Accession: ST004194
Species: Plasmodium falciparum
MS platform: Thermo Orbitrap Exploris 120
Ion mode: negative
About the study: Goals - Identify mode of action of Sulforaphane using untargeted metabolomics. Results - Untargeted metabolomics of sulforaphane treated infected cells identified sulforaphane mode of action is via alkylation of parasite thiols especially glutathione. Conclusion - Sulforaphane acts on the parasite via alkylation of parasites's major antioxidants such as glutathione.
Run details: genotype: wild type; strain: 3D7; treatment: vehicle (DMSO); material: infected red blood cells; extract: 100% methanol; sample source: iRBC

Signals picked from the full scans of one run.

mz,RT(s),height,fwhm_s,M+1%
685.775,773,1.3e6,43,-
100.986,774,9.4e6,25,1
738.757,777,1.1e6,44,-
771.743,778,9.7e5,45,-
122.968,779,9.6e6,17,-
179.056,785,3.0e6,13,6
116.929,787,9.1e5,4,-
100.986,795,4.6e6,12,-
94.981,801,2.5e6,39,-
91.022,802,1.2e6,92,-
482.961,802,1.2e6,17,-
194.906,808,2.6e6,4,-
96.970,808,1.1e6,8,-
116.929,808,8.5e5,4,-
194.906,813,2.4e6,4,-
116.929,813,9.7e5,4,-
451.329,814,5.8e6,37,24
94.981,816,2.4e6,12,-
513.329,816,1.5e6,30,-
489.303,818,1.1e6,21,-
514.325,821,5.7e6,24,28
487.306,821,3.5e6,22,25
189.040,821,1.5e6,6,-
94.981,825,2.2e6,5,-
194.906,825,1.7e6,12,-
189.040,828,4.0e6,9,7
96.970,828,1.2e6,7,-
91.022,829,1.2e6,8,-
133.014,830,4.1e6,29,4
96.960,830,2.1e6,6,-
94.981,831,2.2e6,14,-
173.009,831,1.7e6,9,7
264.952,833,2.4e6,27,-
88.988,833,1.1e6,11,-
96.960,835,1.2e7,4,-
216.909,835,1.7e6,5,-
96.960,835,1.3e7,4,-
194.927,837,1.6e7,7,0
96.960,837,1.6e7,4,-
174.937,837,1.3e6,9,-
89.024,839,2.5e6,6,-
549.296,840,6.9e6,11,25
89.024,841,2.7e6,5,-
96.970,841,1.1e6,7,-
191.020,843,8.8e6,5,6
189.040,844,2.4e6,4,7
94.981,845,2.5e6,9,-
91.022,846,1.1e6,18,-
514.324,847,5.1e6,10,25
487.306,848,3.7e6,14,25
521.983,848,8.7e5,11,11
94.981,849,2.2e6,18,-
91.022,851,1.2e6,6,-
116.960,856,3.0e6,6,-
139.975,856,8.4e5,5,-
95.986,859,2.9e6,7,-
116.960,860,4.6e6,5,-
91.022,864,1.1e6,25,-
678.501,865,9.5e5,38,-
116.960,866,6.2e6,6,1
160.949,866,2.5e6,16,-
139.976,866,1.6e6,24,-
336.817,866,8.7e5,28,-
95.986,867,3.8e6,18,-
72.970,867,2.6e6,25,-
198.905,867,1.2e6,21,3
116.960,868,6.4e6,4,-
236.861,868,5.1e6,25,3
292.828,868,1.7e6,28,-
374.773,868,1.3e6,29,5
154.915,868,1.1e6,12,-
451.329,871,9.3e6,57,27
225.161,872,2.5e6,82,-
677.497,872,2.3e6,41,-
89.024,874,2.4e6,9,-
94.981,879,2.1e6,15,-
89.024,881,2.2e6,5,-
91.022,883,1.4e6,8,-
94.981,887,2.4e6,4,-
89.024,889,2.3e6,6,-
487.306,890,2.9e6,31,25
513.329,890,2.2e6,59,-
194.906,893,2.8e6,4,-
569.265,893,1.0e6,4,-
94.981,895,3.0e6,5,-
307.151,895,8.4e5,15,13
89.024,896,2.3e6,7,-
489.303,897,9.3e5,30,25
514.324,898,3.8e6,24,26
91.022,898,1.2e6,19,-
94.981,899,3.4e6,7,-
194.906,903,4.3e6,4,-
116.929,903,3.1e6,4,-
569.265,903,1.8e6,4,31
94.981,906,3.5e6,12,-
189.040,908,1.1e6,12,-
318.858,913,1.5e6,8,-
189.040,913,1.4e6,15,6
94.981,916,3.1e6,5,-
91.022,916,1.0e6,34,-
116.929,923,1.8e6,14,-
191.020,924,4.8e6,14,6
194.906,924,3.1e6,26,-
89.024,926,2.3e6,11,-
238.892,927,2.7e7,6,0
316.869,927,1.3e6,5,-
260.874,927,1.1e6,9,-
478.791,927,1.0e6,6,-
96.960,928,1.3e6,9,-
133.014,930,1.6e6,84,-
116.929,933,1.7e6,13,-
94.981,938,3.0e6,11,-
145.098,941,1.5e6,4,-
89.024,942,2.2e6,12,-
194.906,944,1.1e6,8,-
89.024,945,2.2e6,6,-
487.306,945,1.1e6,40,-
94.981,945,3.3e6,13,-
145.098,946,5.2e6,10,5
451.329,946,2.7e6,18,25
514.324,946,1.0e6,20,26
319.063,946,1.0e6,11,-
91.022,946,9.4e5,8,-
513.329,946,8.9e5,18,-
371.219,949,1.9e6,108,-
94.981,950,3.2e6,8,-
91.022,951,1.0e6,34,-
89.024,953,2.1e6,6,-
172.958,956,9.6e5,7,-
89.024,956,1.9e6,6,-
89.024,958,2.1e6,6,-
172.958,960,9.6e5,6,-
89.024,964,2.1e6,19,-
94.981,965,3.4e6,11,-
172.958,965,9.3e5,7,-
194.906,970,3.4e6,4,-
94.981,972,3.1e6,4,-
172.958,972,9.6e5,7,-
94.981,975,3.0e6,6,-
194.906,979,5.1e6,4,-
116.929,979,1.6e6,4,-
89.024,982,1.8e6,7,-
189.040,983,9.9e5,34,8
94.981,987,3.8e6,19,-
172.958,987,1.4e6,17,-
91.022,989,9.3e5,12,-
514.324,994,9.0e5,29,-
173.104,999,7.6e6,19,6
521.328,999,1.2e6,13,19
131.083,999,9.7e5,17,6
89.024,1001,1.9e6,6,-
385.234,1003,2.8e6,66,19
94.981,1004,2.9e6,5,-
89.024,1006,2.0e6,6,-
166.984,1006,9.8e5,49,-
91.022,1008,1.0e6,21,-
89.024,1009,1.8e6,4,-
94.981,1016,3.3e6,5,-
94.981,1030,3.4e6,5,-
89.024,1030,1.8e6,6,-
194.906,1032,5.1e6,4,-
116.929,1032,2.9e6,4,-
89.024,1032,1.7e6,10,-
91.022,1040,8.9e5,16,-
89.024,1042,1.7e6,13,-
94.981,1046,2.8e6,15,-
89.024,1055,1.6e6,5,-
89.024,1057,1.6e6,4,-
194.906,1059,5.2e6,4,-
94.981,1062,2.6e6,3,-
293.176,1063,1.0e7,13,19
94.981,1064,6.5e6,10,-
172.958,1064,3.1e6,5,-
467.141,1064,2.3e6,6,19
89.024,1064,1.8e6,13,-
208.935,1064,1.3e6,4,-
232.925,1064,8.4e5,4,-
91.022,1069,1.1e6,85,-
185.075,1069,9.1e5,5,14
371.157,1070,1.2e6,11,14
385.172,1071,1.3e6,8,18
192.083,1072,1.7e6,8,-
166.054,1073,1.6e6,8,7
451.150,1073,8.4e5,12,14
96.970,1074,9.0e5,20,-
94.981,1075,1.1e7,10,-
549.306,1075,1.4e6,13,30
515.328,1076,2.9e6,14,-
235.121,1076,1.1e6,27,-
514.324,1078,1.2e7,13,-
144.965,1078,9.5e6,6,-
94.981,1079,7.4e6,8,-
116.934,1081,1.1e6,6,-
182.009,1086,1.1e6,9,-
775.474,1086,9.5e5,33,-
199.170,1087,3.9e6,11,14
717.485,1087,1.3e6,24,-
983.720,1088,1.2e6,16,-
116.934,1088,3.6e6,7,-
391.285,1089,6.5e6,10,28
